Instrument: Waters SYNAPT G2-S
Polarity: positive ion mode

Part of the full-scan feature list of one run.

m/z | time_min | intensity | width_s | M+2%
122.025 | 1.13 | 1.9e3 | 6 | -
140.071 | 1.13 | 1.5e3 | 8 | -
244.129 | 1.13 | 1.4e3 | 5 | -
125.071 | 1.13 | 1.4e3 | 7 | -
283.140 | 1.13 | 1.2e3 | 6 | -
404.088 | 1.13 | 8.5e2 | 3 | -
250.073 | 1.13 | 8.3e2 | 7 | -
207.076 | 1.13 | 7.0e2 | 9 | -
249.136 | 1.13 | 6.4e2 | 5 | -
172.061 | 1.13 | 3.6e2 | 10 | -
233.113 | 1.15 | 5.9e3 | 4 | -
114.067 | 1.15 | 5.2e3 | 4 | -
187.108 | 1.15 | 3.5e3 | 4 | -
100.076 | 1.15 | 2.6e3 | 12 | -
261.098 | 1.15 | 2.0e3 | 7 | -
208.100 | 1.15 | 1.9e3 | 3 | -
210.076 | 1.15 | 1.6e3 | 5 | -
188.092 | 1.15 | 1.5e3 | 7 | -
212.054 | 1.15 | 9.2e2 | 11 | -
304.081 | 1.15 | 5.0e2 | 7 | -
131.003 | 1.15 | 4.0e2 | 11 | -
263.105 | 1.15 | 3.7e2 | 8 | -
145.050 | 1.16 | 7.7e3 | 7 | -
359.037 | 1.16 | 6.9e3 | 4 | -
167.032 | 1.16 | 2.0e3 | 3 | -
375.116 | 1.16 | 2.0e3 | 3 | -
198.124 | 1.16 | 1.6e3 | 7 | -
176.038 | 1.16 | 1.2e3 | 10 | -
356.181 | 1.16 | 9.8e2 | 3 | -
230.103 | 1.16 | 9.4e2 | 12 | -
146.082 | 1.16 | 8.4e2 | 6 | -
456.994 | 1.16 | 6.9e2 | 5 | -
321.082 | 1.16 | 6.4e2 | 18 | -
273.093 | 1.16 | 4.1e2 | 6 | -
157.097 | 1.18 | 7.2e3 | 3 | -
199.108 | 1.18 | 7.2e3 | 4 | -
175.108 | 1.18 | 7.0e3 | 4 | -
148.040 | 1.18 | 4.4e3 | 4 | -
258.134 | 1.18 | 4.2e3 | 8 | -
115.087 | 1.18 | 3.5e3 | 3 | -
230.138 | 1.18 | 3.1e3 | 5 | -
193.100 | 1.18 | 3.0e3 | 4 | -
294.155 | 1.18 | 2.6e3 | 9 | -
200.103 | 1.18 | 2.6e3 | 3 | -
171.113 | 1.18 | 1.9e3 | 3 | -
127.123 | 1.18 | 1.3e3 | 4 | -
301.085 | 1.18 | 1.1e3 | 4 | -
492.252 | 1.18 | 1.1e3 | 5 | -
243.146 | 1.18 | 9.0e2 | 6 | -
179.082 | 1.18 | 8.6e2 | 7 | -
316.136 | 1.18 | 8.6e2 | 5 | -
164.035 | 1.18 | 8.1e2 | 7 | -
438.107 | 1.18 | 5.6e2 | 4 | -
212.128 | 1.18 | 4.3e2 | 7 | -
180.113 | 1.18 | 4.2e2 | 5 | -
215.139 | 1.20 | 6.1e3 | 4 | -
198.075 | 1.20 | 5.0e3 | 5 | -
182.081 | 1.20 | 4.1e3 | 5 | -
382.150 | 1.20 | 3.2e3 | 6 | -
255.074 | 1.20 | 3.1e3 | 3 | -
313.150 | 1.20 | 2.2e3 | 4 | -
158.118 | 1.20 | 2.1e3 | 7 | -
242.114 | 1.20 | 1.9e3 | 5 | -
302.067 | 1.20 | 1.6e3 | 5 | -
483.122 | 1.20 | 1.3e3 | 4 | -
221.081 | 1.20 | 1.3e3 | 4 | -
146.060 | 1.20 | 1.3e3 | 4 | -
453.078 | 1.20 | 1.2e3 | 3 | -
204.124 | 1.20 | 1.2e3 | 4 | -
347.156 | 1.20 | 1.1e3 | 5 | -
202.119 | 1.20 | 1.1e3 | 6 | -
437.105 | 1.20 | 1.1e3 | 4 | -
206.117 | 1.20 | 8.5e2 | 4 | -
198.088 | 1.20 | 7.7e2 | 5 | -
237.086 | 1.20 | 7.1e2 | 7 | -
302.134 | 1.20 | 6.6e2 | 9 | -
318.040 | 1.20 | 6.1e2 | 4 | -
283.091 | 1.20 | 4.5e2 | 5 | -
209.129 | 1.21 | 5.3e3 | 4 | -
399.126 | 1.21 | 4.6e3 | 6 | -
147.046 | 1.21 | 3.4e3 | 4 | -
137.060 | 1.21 | 2.3e3 | 4 | -
156.113 | 1.21 | 1.8e3 | 6 | -
152.056 | 1.21 | 1.7e3 | 6 | -
114.055 | 1.21 | 1.0e3 | 13 | -
119.050 | 1.21 | 8.4e2 | 4 | -
284.125 | 1.21 | 7.4e2 | 7 | -
288.102 | 1.21 | 7.1e2 | 7 | -
155.118 | 1.21 | 5.1e2 | 5 | -
314.123 | 1.21 | 3.7e2 | 6 | -
265.085 | 1.23 | 6.7e3 | 4 | -
343.161 | 1.23 | 3.4e3 | 5 | -
353.084 | 1.23 | 3.3e3 | 3 | -
152.034 | 1.23 | 2.3e3 | 9 | -
218.102 | 1.23 | 2.3e3 | 5 | -
169.050 | 1.23 | 2.2e3 | 3 | -
219.080 | 1.23 | 1.9e3 | 4 | -
240.087 | 1.23 | 1.6e3 | 5 | -
205.053 | 1.23 | 1.5e3 | 5 | -
191.082 | 1.23 | 1.4e3 | 3 | -
